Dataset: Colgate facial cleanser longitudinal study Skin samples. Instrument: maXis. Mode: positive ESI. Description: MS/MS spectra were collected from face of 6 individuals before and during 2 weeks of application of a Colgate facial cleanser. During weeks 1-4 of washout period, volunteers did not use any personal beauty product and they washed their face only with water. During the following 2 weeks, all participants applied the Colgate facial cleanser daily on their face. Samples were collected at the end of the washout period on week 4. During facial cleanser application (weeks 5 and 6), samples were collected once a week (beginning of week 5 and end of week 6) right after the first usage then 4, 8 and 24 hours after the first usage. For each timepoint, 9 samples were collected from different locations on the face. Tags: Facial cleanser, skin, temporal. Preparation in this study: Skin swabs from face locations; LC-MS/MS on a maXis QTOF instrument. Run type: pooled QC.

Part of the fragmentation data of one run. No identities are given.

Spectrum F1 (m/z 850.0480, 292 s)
850.0409 [444]
810.0385 [39]
808.9943 [263]
808.0012 [999]
803.9161 [57]
787.9988 [61]
696.0207 [79]
677.9762 [49]
677.0009 [72]
675.9965 [133]
575.0259 [43]
566.9326 [45]
564.9659 [40]
563.9623 [39]
554.8973 [50]
543.9641 [41]
523.9587 [63]
489.2459 [41]
486.9832 [56]
472.9558 [39]
468.8775 [50]
441.9914 [62]
432.9413 [43]
431.9508 [123]
429.0617 [46]
359.9535 [58]
328.9782 [49]
324.9404 [72]
320.9234 [65]
301.9456 [75]
299.9267 [39]
257.9645 [68]
251.9227 [69]
246.9297 [58]
245.9360 [43]
209.1173 [78]

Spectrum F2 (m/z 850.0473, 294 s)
850.0416 [361]
810.0155 [116]
809.0060 [163]
808.9768 [138]
807.9899 [999]
799.6249 [70]
787.5452 [70]
787.0106 [59]
712.9258 [74]
675.9820 [174]
671.9695 [84]
623.1945 [54]
606.9584 [55]
563.9630 [145]
561.9644 [47]
552.1442 [49]
543.9622 [52]
524.9553 [71]
469.9807 [55]
456.9537 [61]
431.9601 [83]
361.9951 [90]
341.9283 [61]
328.9710 [73]
320.9120 [55]
320.1736 [98]
319.9352 [169]
317.9341 [49]
301.2065 [77]
270.9131 [50]
228.9138 [47]
210.9032 [53]
193.1216 [74]
175.9890 [83]
167.9349 [56]
129.1100 [66]

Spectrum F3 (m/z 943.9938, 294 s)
943.9880 [999]
909.8463 [29]
887.5170 [18]
870.1757 [109]
807.5222 [51]
796.0063 [55]
754.0436 [59]
693.0090 [92]
670.9363 [40]
661.1018 [126]
623.2629 [46]
609.1712 [51]
564.8859 [97]
541.8482 [60]
502.9408 [88]
475.1245 [34]
408.1906 [35]
405.9036 [49]
395.1611 [49]
371.1601 [34]
357.7928 [69]
309.1643 [52]
243.0506 [88]

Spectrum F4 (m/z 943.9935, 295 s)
943.9945 [999]
901.3053 [52]
880.5746 [72]
855.5707 [93]
832.0639 [110]
831.1441 [51]
808.0021 [62]
796.9741 [76]
786.4859 [42]
746.4456 [42]
618.3830 [25]
573.1154 [59]
556.7670 [67]
556.2648 [44]
435.1224 [67]
421.1173 [51]
419.2405 [47]
419.0297 [72]
408.9598 [59]
358.9116 [67]
332.9275 [61]
279.8687 [89]
277.1072 [61]
83.0219 [110]

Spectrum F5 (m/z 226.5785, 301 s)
214.0535 [823]
209.1860 [353]
200.0340 [598]
191.1830 [411]
188.1008 [500]
184.1073 [862]
172.0793 [460]
149.1254 [392]
125.0934 [744]
113.9634 [999]
97.9898 [186]
96.0860 [323]

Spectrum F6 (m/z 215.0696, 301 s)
212.1029 [469]
198.1890 [802]
155.1003 [999]
149.9473 [711]

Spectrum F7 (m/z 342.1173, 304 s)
342.1175 [90]
340.1264 [140]
334.0955 [290]
333.1160 [145]
326.0549 [85]
319.0969 [64]
316.0903 [170]
313.0600 [131]
310.0935 [81]
307.1920 [76]
303.1761 [124]
298.0695 [124]
286.1148 [186]
285.0569 [28]
280.0659 [297]
277.2119 [118]
269.1024 [141]
268.0971 [999]
265.0170 [94]
263.2422 [78]
250.0448 [58]
241.2351 [50]
240.2328 [81]
213.0973 [90]
212.1060 [223]
185.1317 [55]
164.0773 [92]
163.0743 [304]
100.9900 [99]

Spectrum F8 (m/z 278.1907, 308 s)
256.9699 [772]
233.1282 [802]
229.9834 [651]
192.0865 [605]
191.0750 [817]
164.9288 [999]

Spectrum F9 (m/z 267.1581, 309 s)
267.1551 [999]
265.1374 [50]
265.1036 [82]
263.0529 [27]
251.2321 [62]
250.9672 [51]
249.1423 [49]
233.2250 [72]
222.9752 [58]
207.0981 [44]
207.0312 [47]
182.0970 [19]
177.1634 [41]
174.9900 [79]
166.1254 [35]
163.1130 [73]
153.0480 [77]
149.0962 [63]
125.0607 [58]
99.0411 [76]
82.0739 [73]

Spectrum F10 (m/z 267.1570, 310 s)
267.1558 [999]
249.2083 [54]
249.1474 [61]
217.1908 [74]
207.1031 [80]
151.1447 [75]
123.0814 [81]
122.1067 [27]
109.0943 [21]

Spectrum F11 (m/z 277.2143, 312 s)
273.1363 [680]
258.0843 [932]
237.1177 [653]
235.0609 [160]
233.1402 [719]
233.1238 [813]
231.9276 [706]
193.0954 [999]
168.8670 [519]
125.0889 [426]
115.0536 [786]

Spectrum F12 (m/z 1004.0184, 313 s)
944.9675 [279]
943.9905 [999]
936.9772 [151]
928.0189 [138]
911.1764 [85]
800.0820 [191]
779.1251 [85]
736.5029 [105]
718.1056 [148]
649.3456 [49]
634.1467 [66]
613.0443 [155]
581.1706 [102]
536.7513 [72]
514.9864 [237]
336.1208 [181]

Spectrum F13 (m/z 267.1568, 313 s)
267.1550 [999]
251.2372 [123]
249.1525 [246]
245.1029 [105]
239.1401 [149]
208.1013 [66]
194.0833 [103]
123.1178 [135]
123.0391 [103]

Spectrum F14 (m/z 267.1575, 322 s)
260.0948 [138]
251.2354 [930]
251.1574 [597]
250.0212 [540]
243.0628 [735]
231.0550 [482]
227.2029 [436]
220.1801 [505]
165.1620 [792]
127.0741 [597]
85.1043 [999]

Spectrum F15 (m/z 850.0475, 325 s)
850.0422 [234]
826.0923 [28]
809.0043 [166]
807.9979 [999]
676.5334 [37]
675.9733 [99]
636.0068 [27]
566.9962 [37]
563.9606 [75]
560.2889 [34]
543.9827 [37]
523.9467 [63]
499.1888 [31]
471.9642 [83]
451.9400 [44]
449.9338 [36]
431.9406 [51]
399.1619 [50]
359.9418 [61]
339.9361 [31]
322.9297 [37]
320.9251 [33]
319.9282 [74]
318.9626 [45]
318.9232 [39]
298.9155 [44]
296.0341 [37]
264.9388 [32]
258.9386 [35]
256.9745 [35]
254.9709 [38]
248.9200 [30]
246.9211 [46]
236.9531 [27]
227.9201 [37]
210.9173 [38]

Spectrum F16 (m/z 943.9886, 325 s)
943.9878 [999]
912.8713 [40]
884.9578 [46]
777.2480 [55]
775.0594 [50]
730.2365 [48]
691.7726 [37]
645.1729 [31]
586.3605 [33]
343.2007 [49]
315.1386 [64]
299.1437 [50]
284.2039 [114]
233.0789 [65]
230.8577 [61]
204.0916 [73]

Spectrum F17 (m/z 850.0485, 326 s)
850.0411 [314]
808.9955 [229]
808.1335 [40]
808.0026 [999]
791.1290 [34]
727.3829 [41]
678.9574 [36]
676.9734 [41]
676.0010 [122]
675.9692 [136]
655.9681 [51]
612.2844 [40]
583.9618 [41]
561.1814 [45]
543.9708 [63]
469.7626 [38]
460.9903 [48]
439.9797 [41]
424.9513 [46]
411.9407 [34]
360.9303 [33]
359.9477 [32]
350.9723 [45]
348.9750 [38]
338.1200 [40]
327.9821 [40]
319.9283 [46]
317.9445 [71]
307.1880 [52]
304.7544 [36]
249.1467 [57]
247.9283 [45]
247.0798 [43]
236.9625 [45]
227.9282 [37]
109.1007 [46]

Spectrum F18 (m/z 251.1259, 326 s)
251.1246 [999]
249.1053 [104]
245.9647 [110]
245.1057 [117]
233.1175 [121]
201.0617 [123]
177.0621 [87]
165.1214 [77]

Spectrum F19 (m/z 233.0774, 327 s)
233.0785 [999]
210.9675 [70]
191.9665 [96]
186.0450 [66]

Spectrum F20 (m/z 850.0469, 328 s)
850.0548 [227]
835.0938 [62]
810.1973 [76]
809.0178 [117]
808.1900 [44]
807.9982 [999]
789.9871 [36]
696.0108 [36]
675.9946 [77]
675.9675 [79]
635.9523 [36]
607.6944 [41]
593.2742 [33]
583.9716 [102]
563.9647 [80]
551.4550 [36]
543.9664 [69]
501.0023 [47]
472.9450 [63]
460.9835 [46]
451.9532 [56]
389.9701 [35]
359.9502 [65]
354.0776 [36]
345.1921 [34]
328.9709 [66]
322.9260 [46]
321.2062 [44]
286.0950 [75]
255.0635 [46]
245.9318 [45]
245.1261 [46]
236.9676 [52]
191.1003 [34]
175.9843 [58]
160.0336 [33]

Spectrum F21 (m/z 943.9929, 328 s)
943.9840 [999]
686.6119 [112]
633.0660 [82]
629.0507 [79]
624.0427 [114]
599.3121 [128]
597.0582 [87]
595.0364 [76]
591.0695 [90]
457.7511 [112]
445.9942 [133]
427.2731 [95]
337.0974 [98]
337.0360 [210]
328.8504 [166]
289.1768 [144]
235.1281 [114]

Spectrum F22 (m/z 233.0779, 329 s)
233.0771 [999]
197.0193 [107]

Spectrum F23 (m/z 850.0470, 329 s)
850.0396 [242]
827.0305 [39]
811.4036 [48]
810.0609 [38]
810.0078 [56]
809.0085 [125]
808.9384 [39]
808.0023 [999]
791.0458 [59]
788.9143 [39]
720.9548 [51]
675.9800 [206]
655.9745 [82]
635.9684 [41]
584.9447 [53]
564.9707 [45]
563.9705 [67]
543.9534 [137]
480.0177 [54]
461.9509 [57]
451.9686 [42]
451.9415 [37]
431.9535 [47]
431.9273 [42]
359.9463 [63]
349.9893 [65]
337.1020 [42]
320.9127 [68]
319.9453 [36]
276.9649 [42]
270.9316 [45]
265.0061 [82]
248.9194 [37]
247.9390 [59]
245.9437 [45]
228.9089 [51]

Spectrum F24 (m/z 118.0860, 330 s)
118.0850 [999]
101.4258 [36]

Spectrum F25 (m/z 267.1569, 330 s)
267.1597 [999]
265.0040 [71]
251.1583 [73]
250.1509 [46]
246.1135 [93]
233.2307 [165]
233.0269 [88]
231.0172 [86]
210.1110 [90]
209.1244 [152]
207.2088 [70]
199.9249 [77]
191.0223 [102]
167.1393 [154]
95.0855 [75]

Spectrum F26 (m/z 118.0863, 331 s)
118.0863 [999]
100.1145 [107]

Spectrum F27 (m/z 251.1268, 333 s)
235.1362 [573]
191.0676 [999]
133.9741 [512]

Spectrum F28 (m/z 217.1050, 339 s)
217.1046 [999]
213.0772 [156]
189.1041 [188]
163.0999 [232]

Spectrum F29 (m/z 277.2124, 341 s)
251.1077 [513]
243.1683 [999]
237.1068 [722]
233.1255 [153]
229.9906 [652]
161.1299 [833]
111.0804 [500]

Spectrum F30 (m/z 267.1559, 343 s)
267.1585 [999]
265.2581 [102]
249.1819 [90]
248.1287 [113]
244.8850 [128]
241.0972 [107]
233.2283 [94]
185.1204 [130]
159.1200 [68]

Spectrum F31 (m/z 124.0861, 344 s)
124.1233 [127]
124.0857 [999]
124.0366 [44]
123.0889 [199]

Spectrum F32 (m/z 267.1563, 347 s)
264.8544 [215]
249.1515 [999]
221.1998 [183]
220.7437 [472]
173.0933 [472]
165.0896 [430]
161.1332 [472]

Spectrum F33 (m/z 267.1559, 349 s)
267.1583 [999]
265.2523 [92]
265.2172 [74]
247.2443 [134]
245.0237 [94]
210.1176 [136]
204.1291 [106]
185.1115 [121]
177.1224 [82]
173.0917 [146]
167.1052 [156]
163.1150 [134]

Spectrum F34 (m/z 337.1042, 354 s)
337.1034 [999]
335.2164 [30]
335.1833 [7]
331.2047 [9]
318.1483 [34]
295.1826 [17]
279.1322 [18]
249.1125 [20]
247.1720 [34]
111.0835 [26]

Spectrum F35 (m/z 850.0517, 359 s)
810.0289 [92]
809.0162 [213]
807.9997 [999]
801.0370 [40]
783.0275 [51]
685.7573 [60]
675.9925 [233]
662.2770 [45]
656.9826 [57]
636.0121 [94]
635.9836 [65]
584.6876 [67]
563.9769 [115]
543.9598 [84]
542.4736 [48]
541.9834 [60]
523.9625 [81]
450.9310 [48]
431.9398 [62]
411.9405 [112]
363.3319 [60]
330.1992 [80]
325.7685 [34]
319.9445 [57]
315.0931 [56]
312.2461 [41]
309.9674 [55]
257.9516 [63]
248.9168 [41]
234.9724 [52]
228.9061 [44]
227.9257 [62]
226.9161 [63]
203.0597 [42]
185.9485 [62]
175.9904 [62]

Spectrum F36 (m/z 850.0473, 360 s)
809.0079 [355]
808.0043 [999]
693.9822 [87]
675.9814 [285]
656.0580 [56]
655.9807 [52]
634.9938 [103]
564.9718 [57]
563.9624 [125]
543.9828 [73]
513.9716 [62]
485.2583 [67]
455.9602 [91]
431.9479 [103]
389.0066 [125]
371.0828 [64]
359.9428 [109]
350.9520 [83]
348.9811 [56]
346.0184 [88]
344.9438 [75]
320.9117 [53]
319.9277 [107]
310.2059 [58]
299.9232 [190]
287.9924 [56]
276.9697 [110]
267.0171 [58]
255.9614 [53]
254.9662 [151]
248.9195 [167]
247.9350 [68]
246.9153 [72]
241.9558 [75]
228.9151 [91]
193.9981 [67]

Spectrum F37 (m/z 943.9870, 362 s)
943.9957 [999]
921.0858 [71]
911.3378 [67]
883.7228 [56]
875.5156 [69]
871.3671 [30]
844.6685 [24]
702.9720 [37]
693.8856 [71]
639.1752 [61]
637.0128 [93]
636.0979 [63]
604.0773 [45]
571.0306 [32]
545.0461 [112]
535.0089 [71]
395.2813 [67]
380.6936 [97]
350.1793 [121]
344.8669 [56]
195.1020 [149]

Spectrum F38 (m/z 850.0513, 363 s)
850.0456 [400]
810.0052 [64]
809.0211 [86]
808.9916 [88]
808.0011 [999]
677.9796 [46]
675.9801 [196]
617.0115 [56]
607.9545 [64]
563.9777 [76]
543.9855 [61]
514.9459 [65]
500.9854 [49]
480.0095 [74]
471.9668 [80]
462.9951 [61]
431.9468 [56]
413.9627 [82]
391.9485 [82]
388.9998 [58]
388.9751 [73]
368.9804 [50]
359.9682 [66]
350.9661 [56]
339.9424 [84]
339.9019 [57]
320.9126 [83]
319.9402 [97]
309.9729 [57]
297.9313 [72]
276.9613 [57]
263.0382 [98]
250.9075 [89]
248.9062 [51]
227.9265 [80]
157.1075 [104]

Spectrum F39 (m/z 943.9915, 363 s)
943.9887 [999]
925.6849 [94]
889.0277 [61]
887.6353 [78]
718.0734 [84]
669.0286 [75]
661.3321 [73]
660.9181 [67]
571.0715 [96]
564.9034 [84]
526.7446 [65]
440.9238 [94]
433.8829 [75]
423.7514 [40]
414.0665 [122]
353.2269 [92]
321.1876 [59]
238.8743 [38]
235.1420 [96]

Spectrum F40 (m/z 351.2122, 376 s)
349.1960 [999]
349.0531 [641]
345.1280 [654]
328.2274 [542]
325.2015 [469]
310.2748 [703]
307.1610 [481]
286.1800 [542]
284.1565 [690]
264.0105 [518]
237.1099 [444]
230.1343 [715]
179.0256 [616]
119.0831 [592]
